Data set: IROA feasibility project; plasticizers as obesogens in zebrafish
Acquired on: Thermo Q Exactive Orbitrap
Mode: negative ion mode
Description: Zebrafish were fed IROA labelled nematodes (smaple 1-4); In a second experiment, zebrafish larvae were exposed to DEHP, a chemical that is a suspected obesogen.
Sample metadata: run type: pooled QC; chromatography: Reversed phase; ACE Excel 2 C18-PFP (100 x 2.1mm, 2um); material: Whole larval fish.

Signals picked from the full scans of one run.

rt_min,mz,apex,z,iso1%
6.95,93.034,3.2e5,1,7
6.95,113.035,2.0e5,-,-
6.95,308.966,1.2e5,-,-
6.96,129.031,1.0e5,-,-
6.96,173.228,9.4e4,-,-
6.96,127.051,8.4e4,-,-
6.96,175.061,8.3e4,-,-
6.96,232.976,6.8e4,-,-
6.96,229.119,3.9e5,1,13
6.96,211.059,9.5e4,-,-
6.97,258.007,6.9e4,-,-
6.97,111.020,1.4e5,-,-
6.97,137.036,1.1e5,-,-
6.98,92.025,1.1e5,-,-
6.98,309.110,1.2e5,1,20
6.99,141.030,2.2e5,1,6
6.99,156.067,1.0e5,-,-
6.99,226.069,8.7e4,-,-
6.99,99.019,1.1e5,-,-
7.00,356.099,1.6e5,1,18
7.00,259.129,7.0e4,1,13
7.01,107.025,1.2e5,1,7
7.02,161.082,1.0e5,1,7
7.04,229.155,1.1e5,1,12
7.04,232.976,9.9e4,-,-
7.04,167.032,4.5e5,1,6
7.04,255.044,2.3e5,1,12
7.04,213.038,1.9e5,-,-
7.04,229.002,1.5e5,1,8
7.04,83.050,7.4e4,-,-
7.05,235.020,9.7e4,-,-
7.07,149.048,7.3e4,-,-
7.07,261.007,7.0e4,-,-
7.07,150.056,6.6e4,-,-
7.08,269.064,2.9e5,1,11
7.08,292.086,1.2e5,1,12
7.10,161.082,1.4e5,1,8
7.10,233.013,1.0e5,-,-
7.10,226.069,1.0e5,-,-
7.11,227.104,1.0e5,1,12
7.13,321.058,6.7e4,1,13
7.13,209.009,8.0e4,1,13
7.14,269.064,5.1e5,1,11
7.14,126.056,1.2e5,1,7
7.14,237.053,8.6e4,1,13
7.14,337.052,7.4e4,-,-
7.14,331.034,9.2e4,1,17
7.14,92.007,7.2e4,-,-
7.16,125.036,1.9e5,-,-
7.16,92.025,1.1e5,-,-
7.16,216.981,3.2e5,1,7
7.16,397.221,8.1e4,1,23
7.17,175.097,1.3e5,-,-
7.17,259.129,1.3e5,1,14
7.17,171.066,9.2e4,-,-
7.18,227.996,2.0e5,1,11
7.19,253.119,1.2e5,1,11
7.22,260.024,5.1e5,1,10
7.22,199.061,7.5e4,-,-
7.23,92.007,7.5e4,-,-
7.23,285.048,7.7e4,1,12
7.23,229.155,6.8e4,-,-
7.23,96.969,2.9e5,-,-
7.23,157.051,2.8e5,1,8
7.23,151.051,1.3e5,1,8
7.23,116.035,1.1e5,-,-
7.23,219.088,9.4e4,1,10
7.25,167.038,7.7e4,-,-
7.27,247.119,1.6e5,1,12
7.29,231.087,6.4e4,-,-
7.29,203.996,3.7e5,1,6
7.29,262.986,1.3e5,1,12
7.29,176.064,1.1e5,-,-
7.30,259.013,2.4e5,-,-
7.30,281.100,1.4e5,-,-
7.30,187.014,1.3e5,1,9
7.30,257.061,1.2e5,1,10
7.30,224.104,6.4e4,-,-
7.30,131.071,3.2e5,1,8
7.30,265.030,1.1e5,-,-
7.30,113.061,9.6e4,-,-
7.30,245.103,9.0e4,-,-
7.30,115.076,8.9e4,-,-
7.30,246.992,8.5e4,-,-
7.31,186.077,1.3e5,-,-
7.31,257.100,6.5e4,-,-
7.31,99.045,1.4e5,1,8
7.31,92.007,8.1e4,-,-
7.31,127.040,2.8e5,1,7
7.31,143.071,2.0e5,1,8
7.31,247.119,1.2e5,1,12
7.31,143.035,7.1e4,-,-
7.32,108.020,1.1e5,-,-
7.33,125.061,1.9e5,1,7
7.34,92.025,9.9e4,-,-
7.35,281.112,8.5e4,-,-
7.35,245.103,7.2e4,-,-
7.36,187.061,2.2e5,1,8
7.36,136.863,9.4e4,-,-
7.36,230.049,8.2e4,1,11
7.36,136.051,1.2e5,-,-
7.36,200.038,7.9e4,1,13
7.36,242.013,7.6e4,-,-
7.36,124.051,7.0e4,-,-
7.37,257.100,9.0e4,1,13
7.37,123.902,7.7e4,-,-
7.37,251.103,6.5e4,-,-
7.38,247.045,4.6e5,1,8
7.38,230.997,1.5e5,1,8
7.38,278.954,1.3e5,1,8
7.38,421.042,1.2e5,1,16
7.38,237.016,9.2e4,-,-
7.38,180.054,7.8e4,-,-
7.38,247.029,7.5e4,-,-
7.38,309.015,7.0e4,-,-
7.38,381.104,5.0e5,1,16
7.38,215.092,2.2e5,1,9
7.38,276.956,2.0e5,-,-
7.38,190.928,1.2e5,-,-
7.38,315.031,8.3e4,-,-
7.38,264.035,8.1e4,-,-
7.39,225.063,8.3e4,-,-
7.39,140.047,8.0e4,-,-
7.39,124.040,3.6e5,1,7
7.40,271.076,9.0e4,1,14
7.41,247.119,7.0e4,1,16
7.42,83.025,5.3e5,-,-
7.42,164.927,1.6e5,-,-
7.42,262.033,1.0e5,1,9
7.43,146.939,1.0e5,-,-
7.43,110.024,6.6e4,-,-
7.43,370.077,2.5e5,1,19
7.44,151.040,1.5e5,-,-
7.45,283.080,1.9e5,1,14
7.45,246.992,3.3e5,1,8
7.45,216.981,1.1e5,-,-
7.45,261.007,6.8e4,-,-
7.46,204.030,8.3e4,-,-
7.46,164.957,6.5e4,-,-
7.46,201.077,1.8e5,1,8
7.46,179.046,1.0e5,1,9
7.47,172.098,1.1e5,1,11
7.47,157.051,1.0e5,-,-
7.47,267.136,9.5e4,1,16
7.47,257.065,5.4e5,1,10
7.47,249.038,5.0e5,1,10
7.47,319.034,1.0e5,-,-
7.47,385.091,9.5e4,1,22
7.47,239.010,8.5e4,-,-
7.47,325.052,7.3e4,-,-
7.48,311.008,9.0e4,1,12
7.48,207.113,1.5e5,1,12
7.48,202.109,1.2e5,-,-
7.48,171.067,8.8e4,-,-
7.48,99.019,8.3e4,-,-
7.48,164.047,6.4e4,-,-
7.49,229.155,1.6e5,1,12
7.49,221.093,1.3e5,1,11
7.49,233.013,6.9e4,-,-
7.49,343.068,1.7e5,1,19
7.50,131.071,1.2e5,-,-
7.50,162.839,6.8e4,-,-
7.50,247.119,1.2e5,-,-
7.50,212.002,1.4e5,-,-
7.50,185.082,1.3e5,-,-
7.50,92.025,8.3e4,-,-
7.50,331.033,8.1e4,1,10
7.51,287.045,4.6e5,1,13
7.51,429.172,4.0e5,1,23
7.51,239.069,3.1e5,1,11
7.51,132.868,2.8e5,-,-
7.51,315.069,1.7e5,1,15
7.51,407.193,1.7e5,1,18
7.51,451.157,1.5e5,1,21
7.51,301.069,1.3e5,-,-
7.51,261.051,1.2e5,1,15
7.51,445.137,1.1e5,1,24
7.51,231.080,6.6e4,-,-
7.51,203.392,6.5e4,-,-
7.51,134.865,2.7e5,-,-
7.51,293.063,2.3e5,1,13
7.51,355.031,1.1e5,-,-
7.51,467.120,7.4e4,1,21
7.52,209.068,4.3e5,1,7
7.52,160.842,7.6e4,-,-
7.53,228.981,2.8e5,1,9
7.53,411.125,7.6e4,1,21
7.53,231.088,1.0e5,-,-
7.54,121.030,1.6e5,-,-
7.54,208.062,1.0e5,-,-
7.54,187.097,4.0e5,1,10
7.54,157.051,3.6e5,1,7
7.54,249.038,8.9e4,1,11
7.55,169.051,1.8e5,-,-
7.55,92.007,7.3e4,-,-
7.55,230.013,2.5e5,1,7
7.56,261.007,8.1e4,1,12
7.57,242.943,2.1e5,-,-
7.57,180.973,1.3e5,-,-
7.57,172.097,1.3e5,1,8
